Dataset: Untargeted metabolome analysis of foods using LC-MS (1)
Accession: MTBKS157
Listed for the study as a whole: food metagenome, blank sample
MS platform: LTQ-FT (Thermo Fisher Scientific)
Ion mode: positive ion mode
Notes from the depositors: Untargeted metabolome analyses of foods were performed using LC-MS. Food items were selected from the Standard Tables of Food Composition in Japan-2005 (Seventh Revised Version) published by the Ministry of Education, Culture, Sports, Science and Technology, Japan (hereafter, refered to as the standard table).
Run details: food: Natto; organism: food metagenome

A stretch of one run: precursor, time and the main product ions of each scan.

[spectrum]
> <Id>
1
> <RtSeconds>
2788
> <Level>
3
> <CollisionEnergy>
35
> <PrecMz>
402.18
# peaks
{227.1763, 139}
{255.1242, 1000}
{303.2681, 24}
{331.3798, 85}
{384.2554, 249}

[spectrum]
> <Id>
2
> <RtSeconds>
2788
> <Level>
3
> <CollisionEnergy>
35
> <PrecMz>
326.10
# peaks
{185.1402, 21}
{212.9802, 1000}
{281.1790, 866}

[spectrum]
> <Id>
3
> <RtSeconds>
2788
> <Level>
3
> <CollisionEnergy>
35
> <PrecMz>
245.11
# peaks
{85.9486, 1000}
{132.0589, 164}
{199.1477, 321}
{216.5722, 36}
{227.0943, 357}

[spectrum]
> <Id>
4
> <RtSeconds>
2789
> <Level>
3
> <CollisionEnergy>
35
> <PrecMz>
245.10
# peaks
{85.9920, 1000}
{131.9679, 101}
{199.1305, 242}
{216.8937, 21}
{227.1476, 279}

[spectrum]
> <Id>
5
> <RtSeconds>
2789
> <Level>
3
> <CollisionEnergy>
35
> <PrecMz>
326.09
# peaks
{213.1162, 1000}
{281.1183, 831}

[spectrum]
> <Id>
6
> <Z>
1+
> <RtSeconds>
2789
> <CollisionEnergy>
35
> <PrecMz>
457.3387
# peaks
{185.1625, 36}
{213.1427, 379}
{245.1454, 1000}
{281.2296, 241}
{326.1628, 999}
{344.2258, 30}
{411.2896, 78}
{439.2024, 231}

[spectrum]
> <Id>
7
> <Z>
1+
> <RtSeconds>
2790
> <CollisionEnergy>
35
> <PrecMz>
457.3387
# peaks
{185.1482, 22}
{213.1033, 302}
{214.1660, 30}
{245.2033, 1000}
{246.2660, 120}
{281.1595, 223}
{282.2728, 30}
{326.1149, 976}
{327.1334, 142}
{411.2571, 54}
{439.2193, 211}
{440.2701, 48}

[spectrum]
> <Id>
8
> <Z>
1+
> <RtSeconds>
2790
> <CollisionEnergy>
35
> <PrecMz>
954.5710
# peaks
{351.3472, 34}
{464.4267, 34}
{563.4590, 59}
{629.4352, 1000}
{648.5682, 36}
{676.5401, 997}
{742.4795, 120}

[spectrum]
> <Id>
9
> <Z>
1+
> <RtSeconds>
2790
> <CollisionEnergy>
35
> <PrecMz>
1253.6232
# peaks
{629.4297, 686}
{755.1715, 281}
{806.5331, 349}
{881.2722, 285}
{920.5563, 330}
{941.4246, 348}
{951.5266, 286}
{973.3729, 391}
{994.6498, 533}
{1024.4678, 431}
{1040.6912, 520}
{1051.2294, 435}
{1088.9904, 272}
{1107.6337, 354}
{1108.8557, 328}
{1120.9843, 336}
{1136.0496, 273}
{1139.1577, 401}
{1140.6499, 433}
{1172.1515, 469}
{1174.7036, 332}
{1194.9120, 303}
{1206.5093, 317}
{1216.3457, 269}
{1232.0610, 340}
{1234.7283, 1000}
{1235.7073, 963}
{1238.8206, 392}

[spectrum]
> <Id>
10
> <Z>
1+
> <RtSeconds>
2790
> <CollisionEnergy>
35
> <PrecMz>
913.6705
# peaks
{481.3997, 213}
{499.5389, 80}
{518.1114, 98}
{577.2231, 106}
{584.3453, 80}
{594.3174, 164}
{595.4042, 238}
{612.4296, 281}
{705.7085, 74}
{709.1183, 77}
{757.0153, 139}
{759.1252, 108}
{776.8548, 82}
{782.2250, 87}
{790.2774, 114}
{804.4601, 147}
{813.2806, 143}
{823.9953, 89}
{829.2614, 115}
{832.7143, 127}
{833.5325, 84}
{837.8590, 124}
{838.5882, 296}
{839.2060, 113}
{847.1876, 1000}
{848.2252, 109}
{895.4471, 207}
{896.3237, 155}

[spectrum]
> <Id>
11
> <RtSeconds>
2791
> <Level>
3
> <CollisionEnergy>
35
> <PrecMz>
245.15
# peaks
{85.9582, 1000}
{132.1156, 201}
{199.1036, 187}
{227.0947, 285}

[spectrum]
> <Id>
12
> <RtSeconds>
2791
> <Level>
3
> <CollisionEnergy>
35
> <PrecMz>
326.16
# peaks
{213.0571, 1000}
{227.0783, 30}
{281.2223, 978}

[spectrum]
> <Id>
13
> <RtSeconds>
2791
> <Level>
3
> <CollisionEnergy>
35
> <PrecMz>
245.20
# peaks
{85.9081, 1000}
{131.9636, 123}
{199.1782, 242}
{216.7605, 34}
{227.0748, 279}

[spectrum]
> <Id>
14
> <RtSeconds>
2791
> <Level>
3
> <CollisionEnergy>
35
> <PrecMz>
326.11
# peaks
{213.0760, 1000}
{227.0011, 27}
{281.1293, 996}

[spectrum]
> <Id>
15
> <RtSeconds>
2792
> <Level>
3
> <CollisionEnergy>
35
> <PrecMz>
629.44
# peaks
{226.2524, 55}
{252.1432, 65}
{279.1064, 63}
{323.2825, 400}
{351.2078, 1000}
{420.3524, 26}
{466.4087, 64}
{532.3880, 92}
{542.2471, 29}
{611.5346, 26}

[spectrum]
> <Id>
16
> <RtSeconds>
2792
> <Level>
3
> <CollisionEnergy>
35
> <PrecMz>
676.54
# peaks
{269.2062, 31}
{323.2874, 53}
{351.2501, 214}
{368.2819, 34}
{436.3679, 41}
{464.2690, 300}
{518.3644, 22}
{535.5136, 36}
{563.4236, 1000}
{577.5311, 122}
{579.4818, 65}
{631.4466, 70}
{648.5367, 727}
{658.5724, 125}

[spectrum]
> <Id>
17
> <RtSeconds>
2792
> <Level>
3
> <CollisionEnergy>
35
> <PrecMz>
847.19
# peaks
{327.4412, 359}
{499.2331, 94}
{527.9919, 207}
{684.5706, 271}
{697.9601, 341}
{752.1944, 64}
{768.8406, 133}
{781.5237, 1000}
{790.8066, 338}
{829.9838, 645}
{837.8207, 148}

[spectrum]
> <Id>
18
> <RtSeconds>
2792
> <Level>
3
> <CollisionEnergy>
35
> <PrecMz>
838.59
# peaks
{250.8058, 211}
{367.1530, 109}
{612.4160, 211}
{680.2878, 315}
{781.5081, 135}
{789.0582, 948}
{820.6429, 1000}
{836.2827, 392}

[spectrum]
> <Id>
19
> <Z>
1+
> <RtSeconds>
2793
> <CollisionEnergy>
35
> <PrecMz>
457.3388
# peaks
{185.1608, 36}
{213.0476, 310}
{214.1754, 36}
{245.1208, 1000}
{246.2206, 131}
{281.1631, 229}
{282.1582, 40}
{326.0626, 979}
{327.1410, 152}
{411.2166, 49}
{439.1992, 262}
{440.2145, 64}

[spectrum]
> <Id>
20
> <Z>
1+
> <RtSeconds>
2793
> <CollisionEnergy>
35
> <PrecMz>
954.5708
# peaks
{351.2782, 59}
{464.4011, 31}
{563.4826, 65}
{629.4554, 914}
{648.4756, 63}
{676.4743, 1000}
{708.3128, 21}
{742.5083, 126}
{936.5660, 27}

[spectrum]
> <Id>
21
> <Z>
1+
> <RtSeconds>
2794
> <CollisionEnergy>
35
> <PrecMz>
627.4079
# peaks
{282.1572, 28}
{300.1844, 1000}
{344.9472, 20}
{390.1799, 49}
{400.1303, 60}
{413.2766, 260}
{425.2492, 36}
{433.1840, 46}
{461.2083, 252}
{462.1932, 57}
{478.4373, 92}
{496.3636, 273}
{591.4448, 117}
{594.3708, 20}
{608.2562, 52}
{609.4631, 290}

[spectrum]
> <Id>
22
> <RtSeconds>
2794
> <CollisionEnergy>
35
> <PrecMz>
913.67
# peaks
{411.4261, 72}
{481.3706, 108}
{482.1589, 161}
{499.3192, 124}
{500.4518, 75}
{549.3197, 118}
{567.3795, 82}
{594.4501, 153}
{595.4845, 171}
{596.3015, 75}
{612.3270, 213}
{630.4505, 107}
{756.4242, 97}
{759.5580, 131}
{760.4476, 77}
{774.0908, 88}
{781.5288, 170}
{790.4995, 116}
{802.0195, 72}
{813.2251, 105}
{825.0541, 155}
{829.3170, 231}
{833.4691, 162}
{838.2953, 389}
{839.0448, 142}
{847.2175, 1000}
{895.3754, 176}
{896.0026, 267}

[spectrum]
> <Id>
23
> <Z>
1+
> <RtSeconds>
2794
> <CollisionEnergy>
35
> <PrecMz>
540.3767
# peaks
{197.0719, 25}
{215.0768, 117}
{229.0662, 1000}
{262.2305, 20}
{263.2076, 45}
{280.1656, 42}
{296.2810, 67}
{310.2741, 82}
{312.1368, 34}
{313.2407, 50}
{328.2631, 98}
{342.2785, 439}
{375.1458, 92}
{381.2510, 147}
{408.1972, 27}
{409.2565, 208}
{423.1390, 59}
{423.8779, 21}
{425.2296, 34}
{441.2899, 40}
{494.2700, 40}
{522.2357, 346}
{523.2737, 80}

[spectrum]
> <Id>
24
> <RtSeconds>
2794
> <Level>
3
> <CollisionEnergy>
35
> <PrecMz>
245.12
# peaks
{85.9821, 1000}
{132.0381, 105}
{199.1117, 255}
{227.1059, 305}

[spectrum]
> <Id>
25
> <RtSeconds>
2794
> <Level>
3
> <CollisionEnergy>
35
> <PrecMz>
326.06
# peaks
{213.0243, 1000}
{227.0085, 39}
{281.1241, 960}

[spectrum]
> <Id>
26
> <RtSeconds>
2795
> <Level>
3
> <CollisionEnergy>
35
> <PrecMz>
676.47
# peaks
{252.0585, 24}
{323.2443, 39}
{351.3080, 222}
{436.2365, 44}
{464.3433, 264}
{466.2589, 26}
{535.3932, 37}
{563.4487, 1000}
{577.5070, 137}
{579.3584, 53}
{631.3618, 22}
{648.5197, 607}
{658.5632, 114}

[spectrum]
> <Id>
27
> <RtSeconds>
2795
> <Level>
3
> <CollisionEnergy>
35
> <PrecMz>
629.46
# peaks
{226.2534, 32}
{252.1662, 52}
{254.0654, 43}
{279.2351, 71}
{323.1830, 376}
{351.2361, 1000}
{448.3243, 39}
{466.3690, 40}
{532.2955, 114}
{542.4135, 45}
{583.5508, 24}

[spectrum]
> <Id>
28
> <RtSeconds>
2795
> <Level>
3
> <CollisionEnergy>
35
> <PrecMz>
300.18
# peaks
{140.9662, 142}
{168.9821, 1000}
{187.1196, 21}
{203.1133, 64}
{282.1474, 114}

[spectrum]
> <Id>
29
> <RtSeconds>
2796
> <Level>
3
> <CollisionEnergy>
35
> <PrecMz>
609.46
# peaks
{300.3533, 92}
{393.3995, 29}
{395.4515, 25}
{417.0632, 23}
{478.3968, 395}
{496.1425, 47}
{506.4733, 41}
{512.3679, 23}
{524.2086, 34}
{564.3873, 49}
{565.3574, 22}
{581.5010, 85}
{591.3542, 1000}
{600.1685, 90}

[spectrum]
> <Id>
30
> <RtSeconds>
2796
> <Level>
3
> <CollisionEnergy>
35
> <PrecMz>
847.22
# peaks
{394.0428, 289}
{532.5965, 273}
{541.5862, 775}
{671.0789, 263}
{680.0154, 553}
{725.6144, 1000}
{736.7011, 391}
{763.8958, 860}
{791.2758, 576}
{796.3141, 361}
{829.5507, 423}

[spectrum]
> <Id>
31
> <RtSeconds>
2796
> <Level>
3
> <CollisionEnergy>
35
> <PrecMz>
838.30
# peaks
{412.0645, 281}
{416.4526, 382}
{455.3004, 292}
{568.2997, 152}
{612.6617, 156}
{629.2869, 1000}
{696.6127, 165}
{724.3215, 817}
{759.1381, 395}
{781.5981, 727}
{782.3719, 153}
{815.7675, 907}
{824.4913, 564}
{829.6442, 562}

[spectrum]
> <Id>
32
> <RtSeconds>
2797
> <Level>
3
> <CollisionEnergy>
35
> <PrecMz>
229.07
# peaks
{69.9525, 1000}
{132.0769, 62}
{183.1388, 591}
{211.0482, 282}
{212.0953, 34}

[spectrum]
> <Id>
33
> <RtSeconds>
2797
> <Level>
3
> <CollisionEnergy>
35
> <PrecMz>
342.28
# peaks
{183.0984, 152}
{211.0264, 568}
{229.1943, 1000}
{324.3224, 53}

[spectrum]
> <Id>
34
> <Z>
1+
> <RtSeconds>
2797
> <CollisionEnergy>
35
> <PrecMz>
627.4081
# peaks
{300.1737, 1000}
{413.3699, 264}
{461.1377, 61}
{478.3777, 118}
{495.8146, 27}
{496.4207, 211}
{591.4552, 106}
{609.3856, 220}

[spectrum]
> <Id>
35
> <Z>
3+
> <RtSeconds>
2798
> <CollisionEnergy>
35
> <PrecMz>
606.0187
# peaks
{440.2942, 29}
{447.2374, 21}
{457.2191, 21}
{474.3056, 33}
{475.2756, 76}
{524.6418, 153}
{562.3249, 835}
{562.9844, 46}
{563.9907, 22}
{587.3509, 86}
{588.3455, 86}
{680.5012, 22}
{736.9125, 188}
{786.4631, 1000}
{842.9312, 617}

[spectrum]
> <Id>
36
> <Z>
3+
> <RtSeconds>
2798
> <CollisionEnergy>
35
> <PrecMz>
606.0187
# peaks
{475.2774, 66}
{524.8675, 151}
{553.0824, 23}
{562.4426, 1000}
{563.8477, 26}
{587.3026, 42}
{588.4017, 52}
{736.9473, 157}
{737.5662, 33}
{786.6232, 923}
{843.1489, 650}

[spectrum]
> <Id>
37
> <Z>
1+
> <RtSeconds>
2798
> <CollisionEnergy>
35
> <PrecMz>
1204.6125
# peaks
{675.3420, 25}
{687.2365, 32}
{772.3812, 21}
{774.3635, 87}
{802.3378, 53}
{806.3565, 21}
{871.4182, 34}
{885.4136, 42}
{887.3669, 354}
{901.4078, 21}
{905.4485, 123}
{919.3478, 45}
{973.5328, 42}
{982.8861, 21}
{990.4209, 45}
{999.7830, 34}
{1000.4552, 497}
{1018.4189, 1000}

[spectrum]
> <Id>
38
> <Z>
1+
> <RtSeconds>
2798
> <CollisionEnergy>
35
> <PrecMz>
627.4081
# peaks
{282.2519, 23}
{300.1348, 1000}
{301.1665, 162}
{413.3432, 192}
{414.4112, 59}
{478.3263, 75}
{479.3643, 25}
{496.3015, 198}
{497.4045, 54}
{591.3717, 99}
{592.4078, 39}
{609.3782, 225}
{610.4153, 76}

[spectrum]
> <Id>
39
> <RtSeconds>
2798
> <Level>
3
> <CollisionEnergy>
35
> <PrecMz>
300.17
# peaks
{140.9686, 199}
{168.9684, 1000}
{187.0566, 32}
{203.0845, 78}
{282.2253, 76}

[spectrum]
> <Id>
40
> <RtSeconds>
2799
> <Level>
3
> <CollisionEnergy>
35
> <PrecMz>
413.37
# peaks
{132.1984, 31}
{169.1050, 103}
{183.0732, 188}
{203.1736, 209}
{211.1082, 473}
{253.2661, 31}
{282.1182, 831}
{300.2136, 1000}
{367.2671, 218}
{395.3386, 157}

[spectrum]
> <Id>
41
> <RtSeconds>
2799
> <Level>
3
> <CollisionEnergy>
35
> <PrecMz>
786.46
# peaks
{616.9210, 41}
{623.9171, 44}
{629.4592, 28}
{647.7456, 21}
{664.5176, 20}
{673.4590, 285}
{680.4404, 196}
{705.1644, 23}
{707.3147, 24}
{715.9524, 40}
{720.9127, 38}
{729.9007, 1000}
{737.0344, 223}
{763.8381, 22}
{772.5031, 35}

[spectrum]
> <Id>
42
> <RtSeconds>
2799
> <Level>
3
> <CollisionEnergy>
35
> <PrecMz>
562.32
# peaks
{491.7733, 71}
{524.6366, 1000}
{525.5712, 49}
{526.9928, 32}

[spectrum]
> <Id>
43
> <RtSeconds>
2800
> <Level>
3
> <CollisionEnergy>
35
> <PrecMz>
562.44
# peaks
{491.8284, 46}
{524.7603, 1000}
{526.2147, 33}

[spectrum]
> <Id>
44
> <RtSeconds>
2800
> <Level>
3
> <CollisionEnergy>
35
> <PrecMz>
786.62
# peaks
{558.1519, 25}
{607.9266, 22}
{616.7051, 20}
{624.0356, 66}
{624.8069, 23}
{659.5475, 20}
{673.4974, 429}
{680.4645, 144}
{705.3856, 32}
{707.3359, 34}
{715.8464, 66}
{716.6518, 28}
{728.0056, 21}
{729.9393, 1000}
{730.5624, 496}
{737.0538, 390}
{744.2507, 22}
{763.7368, 21}
{772.6446, 60}

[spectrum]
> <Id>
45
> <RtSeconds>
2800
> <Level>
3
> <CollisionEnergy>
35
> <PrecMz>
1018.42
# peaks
{459.2181, 62}
{507.0396, 48}
{528.3546, 79}
{558.6094, 51}
{560.4315, 60}
{574.3275, 100}
{637.5460, 77}
{641.2942, 67}
{657.6224, 110}
{687.3771, 93}
{703.3350, 87}
{754.2933, 70}
{770.5234, 81}
{772.3181, 202}
{774.3213, 104}
{788.5037, 135}
{802.2579, 55}
{806.4180, 62}
{857.7198, 48}
{883.3794, 113}
{887.3665, 233}
{901.4066, 95}
{903.6080, 69}
{905.5150, 56}
{919.2621, 69}
{990.5565, 51}
{999.9261, 232}
{1000.5312, 1000}

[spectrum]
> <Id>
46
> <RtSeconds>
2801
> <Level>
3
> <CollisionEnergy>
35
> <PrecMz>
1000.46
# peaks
{528.4297, 97}
{544.2099, 66}
{558.3401, 45}
{600.8756, 69}
{637.1050, 64}
{641.5483, 126}
{655.6045, 48}
{657.3669, 50}
{675.1641, 282}
{756.1766, 106}
{757.4005, 52}
{774.2873, 524}
{784.5830, 62}
{788.3862, 47}
{802.4360, 53}
{808.0376, 46}
{869.1987, 65}
{869.8322, 64}
{873.6510, 44}
{883.2950, 75}
{887.3260, 1000}
{901.5033, 94}
{905.7534, 106}
{964.4713, 58}
{972.0720, 84}
{972.7871, 79}
{982.3333, 596}
{983.2039, 76}

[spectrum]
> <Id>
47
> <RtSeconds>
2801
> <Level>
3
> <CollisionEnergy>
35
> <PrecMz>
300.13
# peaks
{141.0236, 187}
{169.0082, 1000}
{187.0388, 23}
{203.0782, 66}
{282.1678, 147}

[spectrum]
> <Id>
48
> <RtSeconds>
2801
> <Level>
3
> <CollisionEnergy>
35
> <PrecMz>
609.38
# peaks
{300.2391, 89}
{309.9189, 23}
{395.3476, 30}
{433.1990, 35}
{441.3138, 26}
{478.2287, 234}
{496.2902, 43}
{506.4542, 50}
{524.6291, 47}
{581.3552, 58}
{591.3998, 1000}

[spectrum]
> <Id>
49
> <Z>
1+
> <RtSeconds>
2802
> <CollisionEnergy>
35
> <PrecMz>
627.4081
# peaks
{282.1520, 22}
{300.2026, 1000}
{413.3084, 252}
{425.3362, 23}
{478.2418, 91}
{496.3149, 203}
{591.3808, 112}
{609.4924, 215}

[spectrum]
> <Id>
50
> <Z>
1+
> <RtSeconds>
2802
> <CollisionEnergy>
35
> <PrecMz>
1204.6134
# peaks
{574.4004, 20}
{675.3002, 30}
{687.2169, 26}
{689.2889, 31}
{772.3536, 26}
{774.1980, 142}
{788.3945, 38}
{802.3767, 73}
{806.3991, 23}
{869.2533, 30}
{871.2462, 29}
{887.2942, 386}
{901.3827, 40}
{905.4089, 174}
{919.3738, 52}
{972.4904, 31}
{973.3914, 36}
{982.3401, 39}
{990.4957, 54}
{1000.3749, 746}
{1018.4794, 1000}

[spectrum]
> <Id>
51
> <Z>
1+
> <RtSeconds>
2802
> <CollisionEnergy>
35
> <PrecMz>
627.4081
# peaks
{300.2150, 1000}
{301.2360, 117}
{413.2820, 221}
{414.3840, 55}
{478.3046, 70}
{479.3466, 34}
{496.3210, 239}
{497.3391, 44}
{591.3911, 73}
{592.4306, 27}
{609.4102, 229}
{610.4735, 66}
